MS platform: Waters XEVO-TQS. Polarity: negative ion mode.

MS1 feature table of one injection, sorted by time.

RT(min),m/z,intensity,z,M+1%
8.94,379.195,7.7e6,-,-
8.94,249.530,7.6e6,-,-
8.94,410.377,7.0e6,-,-
8.97,340.905,1.2e7,-,-
8.97,136.760,1.2e7,-,-
8.97,845.285,1.2e7,-,-
8.97,692.339,1.2e7,-,-
8.97,313.628,1.1e7,-,-
8.97,253.692,1.1e7,-,-
8.97,327.330,1.1e7,-,-
8.97,159.814,1.0e7,-,-
8.97,213.158,1.0e7,-,-
8.97,248.250,1.0e7,-,-
8.97,213.030,1.0e7,-,-
8.97,159.942,9.6e6,-,-
8.97,298.260,9.4e6,-,-
8.97,693.236,9.0e6,-,-
8.97,395.970,8.9e6,-,-
8.97,159.686,8.8e6,-,-
8.97,848.229,8.4e6,-,-
8.97,226.670,8.3e6,-,-
8.97,249.914,8.0e6,-,-
9.01,160.134,1.1e7,-,-
9.01,849.254,1.1e7,-,-
9.01,849.382,1.1e7,-,-
9.01,159.750,1.1e7,-,-
9.01,846.245,1.0e7,-,-
9.01,692.596,1.0e7,-,-
9.01,298.132,1.0e7,-,-
9.01,849.190,1.0e7,-,-
9.01,297.940,1.0e7,-,-
9.01,846.565,9.0e6,-,-
9.01,254.077,8.8e6,-,-
9.01,258.111,8.6e6,-,-
9.01,845.157,8.5e6,-,-
9.01,848.294,8.5e6,-,-
9.01,692.660,8.1e6,-,-
9.01,846.117,8.1e6,-,-
9.01,833.633,7.0e6,-,-
9.04,691.635,1.1e7,-,-
9.04,692.403,1.0e7,-,-
9.04,848.421,9.6e6,-,-
9.04,846.437,9.4e6,-,-
9.04,848.357,9.3e6,-,-
9.04,849.446,8.8e6,-,-
9.04,849.318,8.7e6,-,-
9.04,298.324,8.4e6,-,-
9.04,253.436,7.7e6,-,-
9.07,691.507,1.2e7,-,-
9.07,691.123,1.2e7,-,-
9.07,846.373,1.1e7,-,-
9.07,691.251,1.1e7,-,-
9.07,253.821,1.1e7,-,-
9.11,848.486,8.0e6,-,-
9.14,845.861,1.0e7,-,-
9.14,848.550,8.8e6,-,-
9.18,845.541,1.2e7,-,-
9.18,846.821,6.7e6,-,-
9.21,223.980,1.2e7,-,-
9.21,225.965,1.1e7,-,-
9.21,221.547,1.0e7,-,-
9.21,221.803,9.6e6,-,-
9.21,221.675,9.1e6,-,-
9.21,221.931,8.9e6,-,-
9.21,244.856,8.7e6,-,-
9.21,221.739,8.4e6,-,-
9.21,225.645,8.2e6,-,-
9.21,225.901,7.9e6,-,-
9.21,222.059,7.9e6,-,-
9.21,221.419,7.6e6,-,-
9.21,246.328,7.5e6,-,-
9.21,225.517,7.1e6,-,-
9.21,221.483,6.8e6,-,-
9.21,226.029,6.6e6,-,-
9.21,225.325,6.2e6,-,-
9.24,246.713,1.2e7,-,-
9.24,223.468,1.2e7,-,-
9.24,223.532,1.2e7,-,-
9.24,224.236,1.2e7,-,-
9.24,249.274,1.2e7,-,-
9.24,225.005,1.2e7,-,-
9.24,248.826,1.0e7,-,-
9.24,224.300,1.0e7,-,-
9.24,246.649,1.0e7,-,-
9.24,244.920,1.0e7,-,-
9.24,246.521,9.9e6,-,-
9.24,316.637,9.7e6,-,-
9.24,221.867,9.7e6,-,-
9.24,247.033,9.6e6,-,-
9.24,316.509,9.5e6,-,-
9.24,221.995,9.5e6,-,-
9.24,246.841,9.4e6,-,-
9.24,213.094,9.4e6,-,-
9.24,221.611,9.2e6,-,-
9.24,246.457,9.1e6,-,-
9.24,224.428,8.9e6,-,-
9.24,249.146,8.8e6,-,-
9.24,248.698,8.8e6,-,-
9.24,247.225,8.7e6,-,-
9.24,248.314,8.0e6,-,-
